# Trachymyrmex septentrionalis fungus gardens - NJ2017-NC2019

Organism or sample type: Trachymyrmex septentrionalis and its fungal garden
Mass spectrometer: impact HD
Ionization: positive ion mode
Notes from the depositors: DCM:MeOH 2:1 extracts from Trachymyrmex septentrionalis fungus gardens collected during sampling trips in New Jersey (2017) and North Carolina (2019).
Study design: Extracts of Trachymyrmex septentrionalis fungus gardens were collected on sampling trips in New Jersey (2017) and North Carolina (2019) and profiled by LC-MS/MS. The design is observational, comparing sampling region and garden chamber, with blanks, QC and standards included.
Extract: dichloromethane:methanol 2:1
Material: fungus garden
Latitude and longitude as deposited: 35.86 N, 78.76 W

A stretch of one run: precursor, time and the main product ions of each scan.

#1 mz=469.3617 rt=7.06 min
"469.361","1000" "95.058","215" "97.073","176" "109.075","166" "467.348","155" "81.039","138" "415.427","134" "433.437","86" "111.090","86" "137.107","84" "123.090","76" "135.093","74" "429.312","72" "427.292","68" "189.033","61" "190.036","57" "97.038","56" "467.499","52"

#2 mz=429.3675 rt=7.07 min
"429.367","1000" "411.356","453" "157.080","397" "175.090","388" "175.055","297" "135.093","295" "95.057","290" "133.078","281" "412.359","280" "165.070","277" "147.093","275" "393.346","266" "397.338","259" "145.077","255" "189.072","251" "161.112","243" "131.061","241" "177.071","233"

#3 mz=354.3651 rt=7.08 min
"354.365","1000" "284.283","406" "285.288","69" "102.064","31" "88.045","26" "158.132","20" "116.078","12" "172.151","12"

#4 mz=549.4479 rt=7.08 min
"549.446","1000" "293.197","350" "547.426","91" "294.199","64" "546.417","46" "547.362","30" "517.348","18" "298.338","15" "296.322","11"

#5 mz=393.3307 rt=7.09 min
"127.014","1000" "109.002","364" "169.067","158" "183.084","132" "197.099","115" "159.094","98" "225.136","90" "157.080","88" "147.094","87" "109.074","72" "253.166","72" "211.118","65" "97.071","62" "267.180","62" "133.078","59" "107.058","58" "391.269","54" "95.058","51"

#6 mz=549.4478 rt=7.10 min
"549.447","1000" "293.197","274" "547.433","80" "294.201","58" "547.366","39" "546.423","39" "296.320","21" "298.336","16" "517.346","16" "281.053","12" "93.040","11" "547.494","10" "547.216","9" "207.044","9" "546.336","9" "260.222","9" "139.089","8"

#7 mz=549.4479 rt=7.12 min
"549.447","1000" "293.196","273" "547.431","155" "547.362","81" "546.421","57" "281.052","45" "298.337","42" "294.199","39" "296.320","30" "518.526","25" "260.223","17" "123.014","17" "111.091","16" "97.074","13" "119.060","10" "145.078","10" "195.079","10" "123.091","9"

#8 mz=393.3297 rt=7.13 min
"127.015","1000" "109.001","513" "107.057","206" "159.097","202" "95.057","172" "183.081","166" "211.117","166" "109.075","124" "225.131","106" "111.090","101" "115.012","101" "147.094","101" "135.091","99" "141.030","97" "197.096","97" "81.038","96" "83.053","90" "133.078","86"

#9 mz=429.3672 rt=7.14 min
"429.365","1000" "411.355","925" "163.126","902" "157.080","847" "147.093","787" "175.091","787" "397.335","773" "133.077","724" "149.111","675" "121.076","663" "189.071","660" "135.093","648" "173.114","648" "105.043","643" "175.054","631" "119.059","614" "161.109","603" "171.096","599"

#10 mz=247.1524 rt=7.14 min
"124.062","1000" "148.064","186" "107.033","104" "165.093","96" "83.029","35" "125.067","33" "189.095","31"

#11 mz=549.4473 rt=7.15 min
"549.446","1000" "547.433","466" "293.198","251" "547.361","124" "281.053","101" "546.419","71" "294.201","62" "518.529","55" "291.181","34" "298.338","32" "282.055","29" "296.322","26" "123.091","25" "546.492","23" "109.073","18" "251.035","16" "494.002","15" "533.406","15"

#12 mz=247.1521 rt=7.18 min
"124.062","1000" "148.065","263" "165.093","112" "83.030","42" "125.066","42"

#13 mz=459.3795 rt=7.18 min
"203.089","1000" "165.071","828" "189.073","382" "457.350","296" "191.087","288" "204.093","266" "177.072","265" "235.118","231" "217.106","228" "151.053","191" "436.415","153" "149.074","146" "95.057","145" "205.105","142" "137.036","139" "427.349","136" "81.040","132" "109.074","123"

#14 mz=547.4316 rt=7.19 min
"547.431","1000" "281.052","116" "545.410","113" "291.182","53" "544.406","42" "125.074","37" "296.318","31" "165.073","25" "544.499","25" "298.338","22" "188.088","22" "429.374","20" "251.035","20" "258.096","20" "282.060","19" "177.069","19" "239.157","19" "70.032","17"

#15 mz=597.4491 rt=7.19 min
"597.448","1000" "594.278","107" "594.469","55" "595.293","39" "487.372","37" "534.251","36" "595.456","33" "311.286","30" "595.392","24" "312.316","23" "283.252","22" "488.370","20" "443.335","16" "497.266","16" "594.426","16" "203.046","15" "95.057","13" "151.052","13"

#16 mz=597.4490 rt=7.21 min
"597.449","1000" "594.279","110" "487.371","56" "497.274","40" "595.438","37" "595.275","36" "272.127","32" "312.316","31" "340.348","28" "443.338","25" "488.383","23" "317.200","21" "270.109","19" "594.427","19" "283.251","18" "411.356","16" "534.258","14" "91.024","13"

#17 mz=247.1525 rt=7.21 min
"124.062","1000" "148.064","205" "107.032","104" "165.095","58" "125.063","53" "83.030","53" "149.069","41" "189.096","39" "93.038","33"

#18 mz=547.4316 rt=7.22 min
"547.432","1000" "545.405","108" "281.054","74" "545.448","66" "533.413","54" "298.339","45" "109.072","42" "291.180","36" "299.344","27" "258.102","27" "147.095","25" "230.104","24" "95.057","24" "149.109","18" "267.106","18"

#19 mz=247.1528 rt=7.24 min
"124.062","1000" "148.065","281" "107.033","117" "165.094","34" "206.127","32"

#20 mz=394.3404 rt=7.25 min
"394.340","1000" "134.072","145" "323.250","41" "322.243","23" "133.076","13" "324.252","12" "147.094","11" "135.076","11" "97.074","10" "95.056","9" "268.171","9" "106.038","7" "355.245","6" "107.056","6" "121.075","6" "69.038","5" "157.077","5"

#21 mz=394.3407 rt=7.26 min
"394.341","1000" "134.072","125" "323.251","33" "322.242","24" "135.074","12" "109.073","11" "324.251","10" "268.173","10" "157.078","9" "355.244","7" "159.093","6" "133.071","6" "123.092","5" "145.077","5"

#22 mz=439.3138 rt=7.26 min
"173.001","1000" "174.003","131" "439.313","115" "437.187","114" "109.073","74" "149.109","68" "137.108","59" "163.126","52" "191.015","51" "121.075","51" "175.129","41" "107.057","40" "81.040","38" "422.433","38" "147.094","36" "123.089","36" "114.101","34" "437.368","31"

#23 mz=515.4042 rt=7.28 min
"193.101","1000" "237.095","218" "194.105","118" "515.402","86" "283.250","67" "256.249","62" "512.500","61" "147.021","36" "513.506","36" "513.398","33"

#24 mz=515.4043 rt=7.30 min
"193.102","1000" "237.095","172" "283.252","119" "194.104","105" "513.397","97" "512.500","89" "235.078","87" "256.249","83" "147.022","60" "95.057","42" "513.346","34" "238.099","32"

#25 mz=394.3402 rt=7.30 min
"394.341","1000" "134.072","129" "268.167","31" "323.252","27" "322.247","26" "105.043","13" "135.075","13" "121.073","13" "123.091","10" "269.174","9" "161.112","8" "185.112","7" "355.243","7" "145.078","7" "210.116","7" "253.151","6" "175.128","6" "93.041","6"

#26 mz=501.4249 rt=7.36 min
"501.426","1000" "499.404","130" "97.072","123" "111.090","117" "95.056","113" "123.092","94" "109.075","83" "463.350","81" "482.360","77" "137.108","75" "125.107","71" "83.056","70" "498.428","45" "69.035","41" "457.336","39" "483.358","39" "499.485","34" "197.062","30"

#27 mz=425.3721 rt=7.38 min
"165.071","1000" "109.074","267" "163.091","221" "177.072","218" "95.057","204" "135.093","200" "205.105","175" "423.359","163" "161.112","152" "425.373","146" "149.110","142" "121.075","132" "147.095","131" "191.088","130" "119.059","126" "203.162","122" "107.057","122" "191.161","120"

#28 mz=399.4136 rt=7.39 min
"83.055","1000" "97.073","973" "69.037","481" "111.090","441" "71.053","223" "397.342","218" "85.071","191" "125.106","94" "177.070","91" "95.056","91" "149.111","74" "109.073","72" "135.092","59" "137.033","59" "112.095","57" "121.076","56" "81.039","54" "123.089","48"

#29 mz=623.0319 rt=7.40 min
"623.032","1000" "540.004","901" "477.986","333" "558.015","294" "475.990","204" "393.965","188" "455.983","169" "413.970","145" "415.967","114" "331.945","110" "541.004","105" "351.952","94" "621.450","82" "289.934","54" "457.976","53" "395.962","49" "269.924","48" "353.947","48"

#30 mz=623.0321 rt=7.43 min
"623.032","1000" "540.004","817" "477.986","325" "558.016","274" "475.990","170" "455.984","169" "393.964","167" "415.966","109" "413.972","107" "331.944","100" "621.449","96" "541.009","89" "351.952","70" "353.947","59" "457.979","55" "373.957","45" "289.931","41" "478.984","39"

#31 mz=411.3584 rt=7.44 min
"411.360","1000" "409.345","327" "95.057","182" "123.093","173" "83.054","123" "107.058","117" "97.072","111" "81.039","109" "109.073","108" "121.075","84" "237.095","76" "111.088","72" "119.059","72" "69.039","70" "151.124","70" "137.110","68" "359.362","62" "105.039","61"

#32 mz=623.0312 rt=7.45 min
"623.032","1000" "540.004","877" "477.985","342" "558.015","273" "475.989","195" "393.964","189" "455.983","162" "415.967","136" "413.970","124" "331.945","121" "541.006","110" "621.448","73" "351.951","71" "457.978","69" "289.931","64" "353.949","43" "125.966","39" "287.934","38"

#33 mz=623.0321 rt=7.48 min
"623.032","1000" "540.004","878" "477.986","353" "558.014","283" "393.964","245" "475.990","202" "455.982","193" "413.971","133" "415.967","124" "331.943","102" "541.007","98" "351.951","89" "621.447","74" "289.932","72" "457.981","53" "395.959","52" "329.947","48" "287.936","46"

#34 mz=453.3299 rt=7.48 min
"187.017","1000" "453.330","153" "188.020","116" "95.056","86" "450.375","59" "451.262","59" "109.075","51" "147.095","48" "451.420","43" "451.489","41" "149.110","34" "123.093","33" "111.087","33" "209.059","32" "451.381","32" "451.187","30"

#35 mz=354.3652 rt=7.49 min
"354.364","1000" "102.064","68" "144.116","42" "137.033","35"

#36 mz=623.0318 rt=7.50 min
"623.032","1000" "540.004","917" "477.985","350" "558.016","337" "393.964","228" "455.984","197" "475.990","179" "413.972","127" "415.967","126" "331.944","123" "541.005","109" "351.952","95" "289.932","81" "457.979","60" "395.960","49" "290.917","46" "333.942","41" "353.947","40"

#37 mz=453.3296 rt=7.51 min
"187.018","1000" "453.328","134" "188.021","108" "205.030","86" "95.057","63" "123.091","58" "109.073","53" "111.090","41" "451.305","39" "219.084","38" "451.493","38" "83.053","37" "93.042","34" "450.399","33" "79.024","31" "336.279","30"

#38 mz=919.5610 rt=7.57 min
"919.562","1000" "917.546","729" "575.260","592" "661.300","490" "606.288","246" "576.268","228" "591.256","165" "662.306","157" "901.554","146" "899.532","141" "520.242","136" "593.260","133" "592.264","117" "607.264","117" "622.283","116" "536.244","115" "902.559","99" "679.285","96"

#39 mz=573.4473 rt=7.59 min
"573.448","1000" "317.199","697" "411.355","202" "571.470","175" "318.199","148" "412.357","116" "570.425","79" "121.038","75" "95.055","67" "319.214","60" "570.499","60" "109.075","56" "137.109","45" "107.059","37" "123.090","37"

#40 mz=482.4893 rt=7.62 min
"464.479","1000" "465.482","387" "482.487","318" "109.074","141" "95.057","102" "228.217","96" "480.511","92" "466.482","86" "156.115","64" "480.549","61" "283.253","57" "437.380","53" "135.093","50" "438.378","50" "435.354","49" "123.019","48" "137.109","47" "111.090","45"

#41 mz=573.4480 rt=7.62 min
"573.446","1000" "317.198","542" "411.355","239" "571.460","158" "318.204","105" "412.362","100" "121.039","87" "570.477","71" "319.214","63" "195.090","61" "473.365","56" "570.581","56" "109.077","50" "294.164","47" "571.373","47" "149.111","46" "97.075","45" "93.041","40"

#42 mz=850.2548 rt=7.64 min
"355.061","1000" "371.094","389" "299.052","341" "359.021","341" "356.064","293" "429.084","207" "223.049","190" "357.059","174" "284.997","156" "372.094","112" "360.021","105" "430.085","97" "373.086","94" "281.039","91" "445.115","90" "225.028","88" "300.052","87" "341.010","83"

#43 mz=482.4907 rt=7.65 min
"464.481","1000" "465.480","372" "228.216","187" "480.450","185" "149.109","155" "480.512","145" "95.058","128" "135.091","109" "123.090","108" "109.073","99" "97.072","96" "83.055","94" "437.376","82" "111.090","77" "283.255","73" "256.252","71" "163.128","71" "479.255","71"

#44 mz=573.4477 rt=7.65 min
"573.448","1000" "317.198","331" "571.461","231" "411.354","129" "571.533","113" "123.092","106" "570.490","98" "318.202","97" "109.073","95" "121.038","77" "145.079","56" "193.105","55" "138.071","52" "161.110","51" "309.156","48" "319.211","48" "555.428","48" "125.998","45"

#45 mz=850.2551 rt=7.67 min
"355.061","1000" "371.094","363" "356.061","339" "359.020","322" "299.051","316" "429.082","227" "223.047","210" "357.059","198" "284.997","174" "372.093","153" "445.115","110" "360.023","98" "430.087","79" "297.072","78" "281.037","73" "225.028","72" "373.086","70" "300.053","68"

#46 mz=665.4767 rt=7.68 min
"193.101","1000" "237.095","515" "663.463","261" "663.523","162" "662.529","144" "665.475","128" "194.103","119" "395.176","118" "495.266","110" "235.080","100" "352.387","78" "353.388","72" "551.332","71" "217.139","63" "238.099","63" "629.375","54" "439.199","49" "123.091","42"

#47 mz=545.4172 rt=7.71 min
"191.086","1000" "545.416","221" "192.090","102" "543.432","67" "542.539","47" "543.468","41" "542.457","41" "223.114","34" "267.106","31"

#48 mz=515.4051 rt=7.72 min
"515.404","1000" "483.378","694" "484.379","192" "256.248","127" "513.393","117" "513.417","103" "283.253","99" "481.362","90" "512.501","77" "482.368","39" "513.482","23" "485.386","22"

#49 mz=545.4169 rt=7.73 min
"191.086","1000" "545.417","222" "192.089","113" "543.468","101" "543.404","43" "542.540","40" "223.113","38" "267.107","35"

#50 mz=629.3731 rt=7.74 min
"629.374","1000" "627.496","245" "349.190","53" "609.499","36" "626.509","29" "321.227","27" "357.056","23" "266.989","23" "626.306","23" "627.319","22" "412.366","21" "207.082","21" "411.354","21" "251.108","19" "223.044","18" "319.215","18" "355.064","18" "317.198","17"

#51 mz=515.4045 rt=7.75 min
"515.405","1000" "483.377","614" "484.383","189" "256.250","56" "283.252","43" "513.422","43" "512.507","42" "513.392","37" "152.996","30" "513.503","26"

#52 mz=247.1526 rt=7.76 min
"124.062","1000" "148.064","169" "125.065","125" "165.092","77" "107.034","51" "189.094","39"

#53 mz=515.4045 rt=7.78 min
"515.404","1000" "483.378","570" "484.382","230" "485.385","47" "256.250","37" "283.252","27" "513.424","22"

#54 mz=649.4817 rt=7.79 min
"649.482","1000" "495.264","396" "551.329","227" "468.350","145" "647.474","123" "607.385","106" "439.196","98" "608.413","84" "647.520","74" "469.356","73" "204.095","59" "496.267","59" "646.511","50" "552.329","44" "609.422","34" "646.472","32" "193.102","32" "440.200","30"

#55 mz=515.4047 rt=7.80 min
"515.405","1000" "483.378","644" "484.382","225" "485.386","38" "256.248","29" "283.254","22"

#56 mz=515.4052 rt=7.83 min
"515.404","1000" "483.378","611" "484.381","203" "283.252","54" "256.251","50" "512.502","30" "513.421","29" "485.382","27"

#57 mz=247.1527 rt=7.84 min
"124.061","1000" "148.064","273" "165.091","110" "107.032","108" "189.094","65" "125.064","56" "83.030","32" "245.197","31"

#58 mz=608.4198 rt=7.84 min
"608.420","1000" "495.261","111" "605.468","54" "606.483","51" "551.331","45" "496.264","39" "383.131","38" "565.369","30" "552.332","28" "547.234","25" "439.201","25" "605.414","24" "331.179","23" "440.202","23" "165.070","20" "296.323","17" "497.263","17" "195.081","16"

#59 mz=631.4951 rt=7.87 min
"631.489","1000" "474.310","937" "530.373","858" "586.437","721" "475.311","440" "629.509","400" "629.374","272" "319.212","237" "587.436","226" "629.549","221" "531.371","214" "418.248","195" "628.506","184" "629.435","124" "628.561","104" "356.061","100" "588.433","98" "532.372","93"

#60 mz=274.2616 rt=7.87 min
"274.262","1000" "254.235","156" "256.251","136" "106.060","116" "88.044","111" "212.221","78" "230.137","60"
